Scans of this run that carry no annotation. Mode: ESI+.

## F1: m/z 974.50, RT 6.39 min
281.009 ... 100
896.538 ... 39
954.484 ... 34
957.423 ... 41
962.731 ... 61
963.105 ... 27
963.243 ... 41
966.311 ... 31
967.302 ... 61
967.636 ... 34
968.084 ... 48
969.408 ... 31
970.462 ... 55
971.039 ... 27

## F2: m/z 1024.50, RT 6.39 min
265.025 ... 29
281.011 ... 65
1000.941 ... 94
1001.447 ... 100
1001.958 ... 69
1005.963 ... 47
1010.223 ... 25
1010.789 ... 38
1010.963 ... 25
1011.972 ... 31
1012.945 ... 38
1019.482 ... 25
1022.807 ... 25
1024.502 ... 63

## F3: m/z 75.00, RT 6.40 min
53.001 ... 10
53.038 ... 5
55.054 ... 5
56.050 ... 5
58.028 ... 10
59.049 ... 100
60.044 ... 9
60.079 ... 14
60.987 ... 5
61.038 ... 14
65.039 ... 6
69.042 ... 20
70.066 ... 7

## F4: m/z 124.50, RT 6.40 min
58.067 ... 32
59.050 ... 46
59.074 ... 13
65.040 ... 20
73.066 ... 22
77.039 ... 20
79.055 ... 17
91.056 ... 36
103.056 ... 15
115.055 ... 13
117.060 ... 23
118.087 ... 100
119.090 ... 12
120.080 ... 14

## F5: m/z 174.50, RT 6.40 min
91.055 ... 15
115.055 ... 35
116.061 ... 10
117.061 ... 17
118.067 ... 89
119.070 ... 12
142.067 ... 10
143.075 ... 43
144.082 ... 34
146.062 ... 100
147.064 ... 18
149.024 ... 10
159.092 ... 8
170.062 ... 17

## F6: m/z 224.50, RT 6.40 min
115.055 ... 22
117.060 ... 21
118.065 ... 70
130.066 ... 18
132.081 ... 27
142.066 ... 19
143.073 ... 35
144.081 ... 41
146.060 ... 100
147.064 ... 31
159.092 ... 24
170.060 ... 20
188.071 ... 81
189.074 ... 33

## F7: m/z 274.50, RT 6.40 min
87.045 ... 5
89.060 ... 5
133.086 ... 8
149.023 ... 100
150.027 ... 13
151.094 ... 4
163.096 ... 5
195.123 ... 4
205.088 ... 5
207.123 ... 6
239.148 ... 18
253.134 ... 11
261.133 ... 22
265.036 ... 9

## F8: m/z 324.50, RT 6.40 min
112.111 ... 66
214.019 ... 60
249.063 ... 25
263.147 ... 26
265.035 ... 47
266.173 ... 18
303.143 ... 19
304.174 ... 22
305.061 ... 20
305.119 ... 31
307.114 ... 100
309.119 ... 24
313.180 ... 25
321.094 ... 54

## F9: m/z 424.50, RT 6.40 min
146.061 ... 15
188.072 ... 100
189.076 ... 14
205.098 ... 86
206.102 ... 15
221.085 ... 10
227.081 ... 36
249.063 ... 9
265.037 ... 8
385.211 ... 9
407.191 ... 20
410.228 ... 11
416.213 ... 14
418.214 ... 10

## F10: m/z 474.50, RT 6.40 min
221.085 ... 42
249.061 ... 70
265.035 ... 78
341.019 ... 100
369.122 ... 34
429.087 ... 81
430.088 ... 34
445.118 ... 90
446.123 ... 57
447.118 ... 35
451.209 ... 67
465.195 ... 33
467.187 ... 78
469.174 ... 33

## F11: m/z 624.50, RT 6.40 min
281.009 ... 13
281.053 ... 13
355.071 ... 43
356.080 ... 15
594.263 ... 12
602.311 ... 13
610.183 ... 100
611.188 ... 79
611.292 ... 83
612.188 ... 55
612.297 ... 30
613.182 ... 12
613.298 ... 13
617.418 ... 14

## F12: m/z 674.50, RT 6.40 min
249.064 ... 59
265.034 ... 99
281.007 ... 71
341.022 ... 58
429.090 ... 73
430.087 ... 53
633.271 ... 47
653.282 ... 50
653.349 ... 40
655.252 ... 40
655.367 ... 100
656.357 ... 42
659.355 ... 48
671.342 ... 50

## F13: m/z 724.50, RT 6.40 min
265.036 ... 36
281.010 ... 51
589.304 ... 100
590.297 ... 32
691.239 ... 24
701.199 ... 28
701.292 ... 21
706.395 ... 39
707.399 ... 37
714.864 ... 24
716.329 ... 55
716.834 ... 34
717.174 ... 46
717.336 ... 30

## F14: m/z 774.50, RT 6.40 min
243.046 ... 54
265.040 ... 67
281.014 ... 96
750.808 ... 38
751.463 ... 55
752.468 ... 40
758.209 ... 100
759.228 ... 83
760.216 ... 98
760.259 ... 45
761.212 ... 49
762.311 ... 40
766.430 ... 66
768.396 ... 59

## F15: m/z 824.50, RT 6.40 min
243.055 ... 34
265.032 ... 34
281.012 ... 100
565.047 ... 25
567.058 ... 49
581.006 ... 33
582.015 ... 27
633.292 ... 30
639.214 ... 39
789.014 ... 29
809.451 ... 34
816.857 ... 30
819.386 ... 29
820.849 ... 34

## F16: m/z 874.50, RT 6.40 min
281.010 ... 100
682.955 ... 30
733.163 ... 53
851.398 ... 33
854.398 ... 33
855.039 ... 43
856.842 ... 43
859.420 ... 55
861.519 ... 29
867.078 ... 43
868.880 ... 53
870.424 ... 31
871.376 ... 36
872.443 ... 39

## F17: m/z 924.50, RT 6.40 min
265.038 ... 30
281.006 ... 76
717.178 ... 37
733.157 ... 40
901.458 ... 44
901.903 ... 55
902.404 ... 33
903.308 ... 44
906.902 ... 100
908.277 ... 90
910.245 ... 61
913.446 ... 28
918.091 ... 70
922.328 ... 67

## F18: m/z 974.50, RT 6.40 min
265.040 ... 27
281.009 ... 100
785.049 ... 25
955.277 ... 28
955.924 ... 28
956.455 ... 34
957.438 ... 51
958.867 ... 62
962.129 ... 34
964.942 ... 37
965.194 ... 34
966.020 ... 40
966.458 ... 28
966.712 ... 43

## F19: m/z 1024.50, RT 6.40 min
281.016 ... 47
717.162 ... 16
1000.954 ... 100
1001.242 ... 14
1001.445 ... 28
1001.953 ... 65
1008.970 ... 14
1011.183 ... 19
1011.942 ... 14
1012.438 ... 19
1015.111 ... 19
1017.205 ... 14
1017.903 ... 19
1020.446 ... 51

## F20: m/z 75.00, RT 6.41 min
53.002 ... 17
53.037 ... 8
59.050 ... 100
60.048 ... 6
61.038 ... 15
65.038 ... 8
69.044 ... 14
70.065 ... 6
72.082 ... 5

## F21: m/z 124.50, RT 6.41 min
58.065 ... 44
59.048 ... 31
59.072 ... 20
65.037 ... 25
67.049 ... 13
70.064 ... 16
73.064 ... 24
77.039 ... 22
79.054 ... 14
91.054 ... 23
93.056 ... 15
117.057 ... 32
118.086 ... 100
121.031 ... 23

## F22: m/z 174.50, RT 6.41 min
91.054 ... 24
115.054 ... 33
116.059 ... 13
117.060 ... 26
118.066 ... 98
119.069 ... 12
130.065 ... 15
142.067 ... 15
143.073 ... 48
144.081 ... 44
146.061 ... 100
147.064 ... 14
163.041 ... 10
170.062 ... 21

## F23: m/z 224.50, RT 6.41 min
115.056 ... 28
117.060 ... 28
118.066 ... 77
119.069 ... 15
130.067 ... 21
132.083 ... 26
142.066 ... 23
143.074 ... 33
144.081 ... 36
146.061 ... 100
159.093 ... 19
170.062 ... 15
188.071 ... 66
189.075 ... 18

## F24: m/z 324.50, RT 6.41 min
112.113 ... 39
214.017 ... 50
217.105 ... 19
249.060 ... 27
265.034 ... 25
281.009 ... 23
301.137 ... 24
302.153 ... 21
303.140 ... 21
305.121 ... 54
306.125 ... 26
307.114 ... 100
319.126 ... 18
321.095 ... 70

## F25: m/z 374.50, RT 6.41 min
73.047 ... 28
149.024 ... 53
229.097 ... 18
249.061 ... 25
265.034 ... 32
266.996 ... 66
355.068 ... 100
356.068 ... 23
357.071 ... 22
359.135 ... 30
361.124 ... 53
365.120 ... 18
365.182 ... 22
371.103 ... 51

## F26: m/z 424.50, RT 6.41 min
146.059 ... 16
188.070 ... 100
189.074 ... 12
205.097 ... 94
206.099 ... 14
207.032 ... 11
227.078 ... 37
249.061 ... 13
265.033 ... 19
281.009 ... 12
407.182 ... 37
409.153 ... 11
416.215 ... 17
421.162 ... 17

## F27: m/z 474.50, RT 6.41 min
147.067 ... 30
221.086 ... 31
249.065 ... 62
265.037 ... 53
341.020 ... 99
342.022 ... 30
429.091 ... 61
445.123 ... 100
446.125 ... 49
447.120 ... 34
451.213 ... 76
453.177 ... 32
465.195 ... 52
467.189 ... 92

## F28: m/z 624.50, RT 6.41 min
265.036 ... 10
355.070 ... 40
356.074 ... 9
607.237 ... 10
609.316 ... 9
610.190 ... 100
611.186 ... 45
611.293 ... 68
612.186 ... 36
612.296 ... 25
613.186 ... 23
614.182 ... 10
617.407 ... 10
621.357 ... 11

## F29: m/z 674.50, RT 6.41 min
265.031 ... 100
281.007 ... 92
341.015 ... 70
355.074 ... 36
429.083 ... 60
633.269 ... 65
649.252 ... 37
654.341 ... 37
655.356 ... 58
659.220 ... 37
661.288 ... 40
667.656 ... 37
669.345 ... 40
670.309 ... 44

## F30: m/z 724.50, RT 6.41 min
249.061 ... 25
265.037 ... 45
281.012 ... 100
581.021 ... 24
589.308 ... 84
590.318 ... 38
611.280 ... 29
634.318 ... 33
706.318 ... 26
707.384 ... 32
714.338 ... 34
716.335 ... 33
716.834 ... 36
717.339 ... 33

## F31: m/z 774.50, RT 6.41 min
243.051 ... 69
281.012 ... 100
565.039 ... 51
566.045 ... 42
589.306 ... 30
751.466 ... 41
758.217 ... 57
758.283 ... 36
759.223 ... 64
760.218 ... 39
761.216 ... 73
762.209 ... 53
766.422 ... 37
770.867 ... 37

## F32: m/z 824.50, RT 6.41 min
243.055 ... 42
265.034 ... 76
281.013 ... 100
283.004 ... 27
414.878 ... 34
567.044 ... 22
589.313 ... 27
805.418 ... 37
812.548 ... 47
817.422 ... 32
818.380 ... 26
819.863 ... 37
820.196 ... 48
820.854 ... 26

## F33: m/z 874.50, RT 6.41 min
265.028 ... 53
281.010 ... 100
549.061 ... 46
581.004 ... 42
583.011 ... 42
633.292 ... 65
851.084 ... 50
851.389 ... 50
859.635 ... 44
863.376 ... 40
863.467 ... 33
864.784 ... 36
870.700 ... 29
872.265 ... 29

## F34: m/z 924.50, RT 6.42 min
243.049 ... 61
281.014 ... 84
429.088 ... 39
565.022 ... 39
717.156 ... 38
753.093 ... 49
902.389 ... 72
906.261 ... 93
908.262 ... 86
912.846 ... 100
916.146 ... 43
918.417 ... 72
922.001 ... 47
922.903 ... 40

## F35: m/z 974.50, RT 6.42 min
243.057 ... 49
265.036 ... 29
281.011 ... 98
633.301 ... 26
717.192 ... 100
944.388 ... 63
952.922 ... 57
954.221 ... 57
955.797 ... 38
956.456 ... 61
957.470 ... 48
959.350 ... 38
970.461 ... 39
971.769 ... 49

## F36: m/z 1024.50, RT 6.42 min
281.010 ... 54
1000.944 ... 100
1001.437 ... 67
1001.959 ... 55
1002.437 ... 43
1005.456 ... 27
1010.267 ... 31
1012.126 ... 28
1019.201 ... 52
1019.249 ... 26
1019.921 ... 47
1020.500 ... 35
1020.911 ... 28
1022.355 ... 28

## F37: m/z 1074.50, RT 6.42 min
976.202 ... 17
1009.871 ... 19
1050.794 ... 18
1053.912 ... 26
1054.744 ... 24
1056.345 ... 19
1067.695 ... 26
1067.886 ... 55
1068.090 ... 100
1068.290 ... 74
1068.486 ... 52
1068.703 ... 28
1068.899 ... 40
1072.690 ... 38

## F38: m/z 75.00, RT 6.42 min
53.004 ... 12
53.040 ... 7
55.056 ... 4
56.051 ... 8
57.070 ... 8
58.866 ... 6
59.051 ... 100
60.047 ... 15
60.082 ... 8
61.041 ... 21
69.046 ... 20
70.066 ... 10

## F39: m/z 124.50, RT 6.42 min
55.054 ... 12
58.064 ... 36
59.049 ... 29
59.072 ... 14
65.037 ... 25
70.064 ... 12
72.080 ... 11
73.063 ... 19
77.040 ... 12
91.053 ... 24
117.058 ... 15
118.084 ... 100
121.029 ... 13
122.097 ... 10

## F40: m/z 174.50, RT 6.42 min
91.053 ... 18
115.053 ... 42
116.058 ... 16
117.058 ... 21
118.064 ... 100
119.067 ... 12
142.063 ... 21
143.072 ... 45
144.079 ... 36
145.084 ... 11
146.060 ... 100
147.064 ... 17
149.023 ... 9
170.059 ... 13

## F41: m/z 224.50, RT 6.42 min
115.056 ... 16
117.061 ... 19
118.066 ... 72
132.082 ... 21
142.066 ... 15
143.074 ... 28
144.081 ... 37
146.060 ... 100
147.063 ... 19
159.092 ... 21
170.061 ... 15
188.070 ... 72
189.074 ... 31
205.097 ... 16

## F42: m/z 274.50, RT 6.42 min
133.088 ... 8
149.025 ... 100
150.028 ... 18
151.098 ... 5
163.098 ... 6
195.120 ... 5
205.088 ... 16
207.125 ... 9
221.110 ... 5
239.153 ... 19
253.136 ... 11
254.149 ... 7
261.133 ... 16
265.039 ... 15

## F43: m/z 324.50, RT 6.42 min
87.045 ... 33
112.114 ... 38
214.017 ... 47
263.151 ... 38
265.038 ... 44
281.014 ... 28
301.143 ... 23
303.149 ... 23
305.069 ... 34
305.123 ... 48
307.119 ... 100
309.120 ... 35
319.122 ... 44
321.100 ... 89

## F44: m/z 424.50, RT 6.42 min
146.058 ... 16
188.070 ... 100
189.073 ... 18
205.096 ... 92
227.078 ... 40
249.063 ... 12
265.035 ... 18
281.011 ... 13
385.203 ... 15
407.182 ... 16
408.156 ... 11
410.228 ... 17
416.220 ... 22
421.160 ... 17

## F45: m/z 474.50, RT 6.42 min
221.084 ... 38
249.062 ... 53
265.036 ... 61
281.010 ... 36
341.020 ... 98
342.021 ... 41
429.088 ... 90
430.095 ... 47
445.123 ... 100
446.120 ... 56
451.214 ... 59
453.181 ... 48
465.200 ... 48
467.190 ... 95

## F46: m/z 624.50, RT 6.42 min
221.088 ... 14
265.036 ... 14
281.010 ... 14
355.073 ... 48
356.073 ... 22
610.186 ... 100
611.181 ... 74
611.289 ... 72
612.182 ... 53
612.292 ... 27
613.183 ... 41
614.317 ... 12
617.410 ... 16
620.308 ... 12

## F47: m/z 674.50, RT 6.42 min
265.040 ... 73
281.013 ... 97
341.021 ... 59
355.067 ... 72
429.094 ... 97
491.096 ... 49
652.248 ... 92
654.385 ... 100
655.376 ... 57
656.358 ... 92
658.412 ... 64
665.211 ... 53
669.324 ... 43
671.348 ... 46

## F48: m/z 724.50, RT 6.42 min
265.034 ... 66
281.012 ... 72
589.300 ... 100
649.249 ... 83
702.213 ... 54
706.381 ... 50
707.237 ... 54
713.381 ... 55
715.342 ... 65
716.317 ... 75
716.841 ... 50
717.196 ... 57
720.396 ... 63
722.279 ... 55

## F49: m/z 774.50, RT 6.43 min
243.054 ... 29
265.039 ... 35
281.013 ... 49
750.446 ... 32
751.511 ... 29
753.325 ... 24
758.232 ... 100
759.222 ... 84
760.239 ... 52
761.212 ... 31
762.227 ... 40
766.420 ... 63
767.367 ... 24
772.411 ... 32

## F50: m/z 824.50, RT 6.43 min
243.050 ... 52
265.033 ... 44
281.008 ... 100
550.076 ... 49
565.044 ... 37
599.104 ... 41
633.268 ... 42
733.172 ... 39
804.885 ... 29
805.442 ... 35
807.355 ... 41
808.874 ... 53
818.331 ... 89
820.336 ... 53

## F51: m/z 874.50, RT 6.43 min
281.006 ... 100
611.293 ... 72
855.325 ... 67
856.836 ... 55
859.431 ... 49
859.874 ... 46
862.497 ... 67
864.992 ... 61
865.419 ... 43
867.627 ... 43
868.472 ... 49
870.383 ... 49
870.900 ... 43
871.951 ... 55

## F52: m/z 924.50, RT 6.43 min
281.009 ... 67
901.449 ... 76
902.170 ... 42
902.416 ... 94
904.386 ... 57
906.400 ... 36
908.591 ... 36
909.410 ... 55
911.970 ... 42
914.910 ... 31
915.876 ... 37
916.415 ... 31
920.759 ... 31
922.011 ... 100

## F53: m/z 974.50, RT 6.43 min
243.057 ... 55
281.011 ... 100
882.709 ... 58
934.938 ... 63
944.357 ... 47
948.415 ... 63
951.427 ... 48
951.885 ... 71
956.427 ... 56
960.397 ... 88
962.589 ... 40
965.303 ... 48
966.320 ... 44
968.920 ... 72

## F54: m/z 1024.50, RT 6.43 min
243.054 ... 35
281.007 ... 90
1000.956 ... 82
1001.435 ... 100
1001.962 ... 55
1005.929 ... 42
1008.950 ... 29
1012.108 ... 47
1012.329 ... 32
1014.144 ... 68
1016.940 ... 48
1019.940 ... 42
1020.933 ... 26
1021.041 ... 37

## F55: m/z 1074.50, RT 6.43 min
281.005 ... 30
1009.840 ... 32
1053.485 ... 29
1058.858 ... 41
1067.681 ... 55
1067.882 ... 100
1068.080 ... 77
1068.283 ... 85
1068.478 ... 69
1068.692 ... 43
1068.868 ... 38
1069.085 ... 33
1069.361 ... 25
1072.867 ... 49

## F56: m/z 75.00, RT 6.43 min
51.024 ... 13
53.001 ... 13
58.033 ... 8
58.065 ... 7
59.048 ... 100
60.047 ... 14
61.032 ... 15
69.044 ... 9
72.081 ... 6

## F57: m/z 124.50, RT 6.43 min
55.054 ... 17
58.065 ... 55
59.049 ... 51
65.039 ... 33
70.065 ... 20
73.064 ... 32
77.037 ... 26
83.053 ... 14
91.053 ... 29
115.055 ... 18
117.056 ... 22
118.084 ... 100
119.086 ... 18
121.029 ... 31

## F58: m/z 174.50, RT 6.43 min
91.056 ... 20
115.055 ... 46
116.058 ... 18
117.059 ... 34
118.066 ... 96
119.068 ... 15
142.067 ... 13
143.073 ... 54
144.080 ... 36
146.060 ... 100
147.064 ... 10
149.023 ... 15
162.112 ... 13
170.061 ... 17

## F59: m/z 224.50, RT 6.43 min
115.056 ... 22
117.060 ... 22
118.067 ... 84
130.066 ... 17
132.082 ... 22
142.068 ... 13
143.074 ... 30
144.082 ... 38
146.061 ... 100
147.064 ... 15
159.093 ... 22
170.061 ... 16
188.072 ... 74
189.076 ... 23

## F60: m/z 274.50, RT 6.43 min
89.060 ... 5
133.088 ... 7
149.024 ... 100
150.027 ... 11
151.100 ... 4
163.099 ... 4
205.087 ... 8
207.124 ... 6
239.154 ... 12
253.130 ... 5
261.136 ... 15
265.035 ... 7

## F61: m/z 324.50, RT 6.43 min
112.112 ... 31
214.016 ... 22
263.147 ... 26
265.036 ... 48
281.013 ... 22
301.139 ... 27
303.144 ... 32
304.174 ... 25
305.068 ... 23
305.120 ... 45
306.131 ... 23
307.113 ... 75
319.116 ... 25
321.095 ... 100

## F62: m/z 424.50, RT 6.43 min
146.060 ... 12
188.071 ... 77
189.076 ... 13
205.098 ... 100
227.081 ... 39
249.065 ... 18
265.039 ... 20
281.012 ... 15
281.101 ... 12
407.189 ... 28
410.229 ... 22
416.216 ... 16
420.200 ... 12
421.168 ... 23

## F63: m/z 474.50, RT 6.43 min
221.084 ... 29
249.061 ... 41
265.036 ... 41
341.020 ... 82
429.088 ... 62
445.121 ... 88
446.124 ... 41
447.119 ... 37
451.212 ... 100
453.165 ... 37
464.211 ... 28
465.199 ... 45
467.191 ... 100
469.201 ... 35

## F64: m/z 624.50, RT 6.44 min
221.086 ... 16
265.036 ... 14
355.069 ... 56
356.068 ... 20
605.285 ... 13
608.307 ... 15
610.182 ... 100
611.185 ... 46
611.277 ... 75
612.179 ... 41
612.287 ... 19
613.197 ... 25
614.195 ... 11
617.403 ... 14

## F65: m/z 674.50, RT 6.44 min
265.033 ... 47
281.009 ... 94
341.023 ... 51
429.087 ... 100
430.097 ... 81
655.359 ... 53
656.322 ... 47
658.288 ... 58
659.286 ... 56
659.435 ... 53
662.822 ... 53
664.102 ... 53
670.330 ... 71
671.323 ... 65

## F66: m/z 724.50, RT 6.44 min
243.055 ... 61
265.036 ... 75
281.016 ... 45
589.307 ... 62
701.195 ... 45
706.403 ... 100
707.362 ... 55
710.433 ... 45
711.447 ... 41
713.363 ... 37
716.336 ... 50
716.854 ... 57
717.176 ... 43
720.842 ... 55

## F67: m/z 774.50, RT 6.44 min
265.035 ... 25
281.012 ... 84
507.129 ... 30
750.458 ... 33
751.977 ... 23
752.470 ... 25
756.507 ... 23
758.224 ... 100
759.235 ... 69
760.211 ... 41
761.199 ... 45
762.877 ... 33
767.430 ... 24
769.377 ... 21

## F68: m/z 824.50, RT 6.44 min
206.978 ... 31
265.040 ... 37
281.011 ... 100
282.017 ... 23
611.290 ... 39
633.278 ... 38
652.262 ... 25
801.321 ... 25
806.439 ... 34
819.837 ... 26
820.312 ... 28
820.876 ... 40
821.356 ... 23
821.906 ... 23

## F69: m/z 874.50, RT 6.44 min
243.055 ... 81
265.039 ... 57
281.007 ... 100
850.800 ... 72
851.097 ... 57
854.943 ... 65
859.216 ... 58
860.417 ... 58
861.386 ... 98
863.734 ... 58
866.413 ... 72
866.847 ... 94
868.415 ... 69
870.446 ... 80

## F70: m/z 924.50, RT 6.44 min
281.009 ... 31
901.349 ... 100
902.899 ... 65
903.418 ... 25
905.401 ... 29
907.008 ... 37
907.242 ... 29
907.642 ... 33
908.265 ... 37
908.410 ... 37
914.214 ... 33
914.902 ... 41
915.413 ... 55
919.072 ... 25

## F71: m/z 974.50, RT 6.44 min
281.009 ... 100
869.284 ... 45
951.741 ... 37
953.597 ... 37
955.413 ... 37
956.360 ... 68
956.410 ... 69
958.424 ... 87
961.871 ... 43
963.513 ... 68
964.452 ... 50
966.357 ... 44
968.346 ... 60
968.667 ... 37

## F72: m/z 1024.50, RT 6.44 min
281.007 ... 57
565.049 ... 36
1000.941 ... 79
1001.207 ... 41
1001.434 ... 100
1001.963 ... 76
1002.456 ... 38
1007.226 ... 48
1009.430 ... 34
1010.235 ... 41
1011.650 ... 34
1011.955 ... 34
1012.458 ... 69
1021.765 ... 63

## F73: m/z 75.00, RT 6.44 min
53.002 ... 13
55.053 ... 6
56.048 ... 7
59.049 ... 100
60.053 ... 11
60.080 ... 4
61.033 ... 14
69.042 ... 14
70.063 ... 13
72.077 ... 11

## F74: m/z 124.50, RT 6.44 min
58.064 ... 78
59.049 ... 37
59.071 ... 24
65.039 ... 36
70.064 ... 23
72.080 ... 26
73.063 ... 36
77.037 ... 22
81.070 ... 15
91.053 ... 38
93.056 ... 16
109.009 ... 16
118.064 ... 27
118.085 ... 100

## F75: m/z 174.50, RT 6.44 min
91.055 ... 20
115.056 ... 37
116.060 ... 14
117.063 ... 28
118.067 ... 97
119.070 ... 13
142.065 ... 24
143.075 ... 42
144.082 ... 35
146.061 ... 100
147.065 ... 16
149.025 ... 14
162.114 ... 13
170.061 ... 16

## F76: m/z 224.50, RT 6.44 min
115.054 ... 20
117.059 ... 19
118.065 ... 65
130.065 ... 13
132.080 ... 21
143.073 ... 25
144.081 ... 36
146.061 ... 100
147.064 ... 19
159.093 ... 22
170.060 ... 14
188.071 ... 74
189.075 ... 21
205.099 ... 12

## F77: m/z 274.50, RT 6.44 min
133.087 ... 6
149.023 ... 100
150.027 ... 12
163.097 ... 4
205.086 ... 13
207.122 ... 7
239.147 ... 11
253.127 ... 9
261.135 ... 15
262.140 ... 4
263.139 ... 4
265.032 ... 8

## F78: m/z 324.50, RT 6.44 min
87.043 ... 36
112.112 ... 52
188.075 ... 36
214.015 ... 42
263.148 ... 32
265.034 ... 38
301.143 ... 29
304.178 ... 37
305.120 ... 57
307.117 ... 100
309.116 ... 32
317.127 ... 52
319.115 ... 48
321.099 ... 81

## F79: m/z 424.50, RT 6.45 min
185.120 ... 17
188.072 ... 77
205.100 ... 100
221.087 ... 19
227.081 ... 43
249.065 ... 21
265.037 ... 30
281.014 ... 30
295.107 ... 19
385.214 ... 18
407.186 ... 46
409.160 ... 24
416.223 ... 33
421.171 ... 34

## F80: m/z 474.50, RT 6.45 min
147.066 ... 42
207.034 ... 30
249.062 ... 36
265.037 ... 41
341.023 ... 95
342.018 ... 36
369.124 ... 27
429.091 ... 53
445.123 ... 89
446.131 ... 43
451.214 ... 73
453.172 ... 40
465.198 ... 54
467.190 ... 100

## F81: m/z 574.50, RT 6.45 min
265.034 ... 25
281.007 ... 32
336.157 ... 35
425.216 ... 36
433.207 ... 69
434.209 ... 43
442.247 ... 34
530.260 ... 27
555.227 ... 21
559.255 ... 41
561.265 ... 42
562.283 ... 26
571.298 ... 53
572.281 ... 100

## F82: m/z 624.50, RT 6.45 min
221.082 ... 25
281.008 ... 13
281.050 ... 13
355.070 ... 56
356.073 ... 19
601.221 ... 13
610.183 ... 100
611.182 ... 49
611.291 ... 70
612.182 ... 56
613.200 ... 14
614.185 ... 15
617.398 ... 15
618.178 ... 15

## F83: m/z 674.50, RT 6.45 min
265.036 ... 37
281.011 ... 61
341.022 ... 39
429.090 ... 65
649.243 ... 72
652.281 ... 49
654.381 ... 67
655.368 ... 100
659.084 ... 45
661.297 ... 35
667.358 ... 33
667.647 ... 33
670.342 ... 51
671.244 ... 40

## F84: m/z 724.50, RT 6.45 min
265.037 ... 63
281.016 ... 100
282.017 ... 39
589.322 ... 56
590.312 ... 43
663.375 ... 57
701.269 ... 61
704.327 ... 47
706.381 ... 35
714.330 ... 50
716.346 ... 42
716.831 ... 72
717.344 ... 60
719.397 ... 36

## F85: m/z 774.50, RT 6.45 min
243.050 ... 28
265.031 ... 54
281.008 ... 100
281.049 ... 60
283.011 ... 51
503.100 ... 36
504.101 ... 24
589.294 ... 28
754.485 ... 49
757.456 ... 34
758.216 ... 83
759.233 ... 69
761.225 ... 59
762.224 ... 39

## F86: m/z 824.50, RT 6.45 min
206.983 ... 31
243.053 ... 39
265.037 ... 40
281.012 ... 100
355.082 ... 39
549.073 ... 19
802.352 ... 37
805.018 ... 37
806.061 ... 37
818.215 ... 61
819.435 ... 31
820.863 ... 38
821.114 ... 33
821.599 ... 19

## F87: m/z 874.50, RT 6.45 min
265.036 ... 63
281.009 ... 100
649.241 ... 75
853.822 ... 48
858.377 ... 48
859.228 ... 37
861.514 ... 37
862.426 ... 43
864.632 ... 43
865.907 ... 37
867.381 ... 40
867.721 ... 43
869.224 ... 35
870.397 ... 54

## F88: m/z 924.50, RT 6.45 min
281.011 ... 100
902.435 ... 52
902.686 ... 66
903.117 ... 39
906.359 ... 34
906.873 ... 52
907.263 ... 63
907.363 ... 32
910.294 ... 58
914.714 ... 48
914.908 ... 79
915.405 ... 40
922.025 ... 37
922.943 ... 37

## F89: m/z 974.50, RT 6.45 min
281.012 ... 76
916.872 ... 48
951.480 ... 82
951.953 ... 74
958.170 ... 58
959.430 ... 91
960.611 ... 62
961.831 ... 100
962.142 ... 50
963.388 ... 58
965.309 ... 63
968.355 ... 88
968.888 ... 50
970.806 ... 75

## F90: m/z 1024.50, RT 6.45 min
281.007 ... 63
633.308 ... 31
1000.955 ... 85
1001.442 ... 51
1002.471 ... 68
1003.989 ... 62
1004.281 ... 43
1006.226 ... 45
1008.942 ... 100
1009.438 ... 100
1009.913 ... 40
1010.912 ... 51
1014.343 ... 45
1019.197 ... 54

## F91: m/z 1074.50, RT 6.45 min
281.009 ... 39
919.616 ... 37
1010.079 ... 34
1035.070 ... 43
1054.305 ... 53
1054.984 ... 39
1064.725 ... 58
1067.889 ... 100
1068.070 ... 49
1068.275 ... 84
1068.473 ... 89
1068.676 ... 53
1070.161 ... 35
1072.375 ... 35

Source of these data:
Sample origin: Homo sapiens
Mass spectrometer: TripleTOF 5600+
Method: SWATH positive mode
Material: serum
Clinical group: NASH with hepatocellular carcinoma
Dataset: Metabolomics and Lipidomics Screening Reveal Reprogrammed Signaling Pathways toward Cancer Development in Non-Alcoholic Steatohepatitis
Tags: NASH, HCC, Cancer, Metabolomics
MassIVE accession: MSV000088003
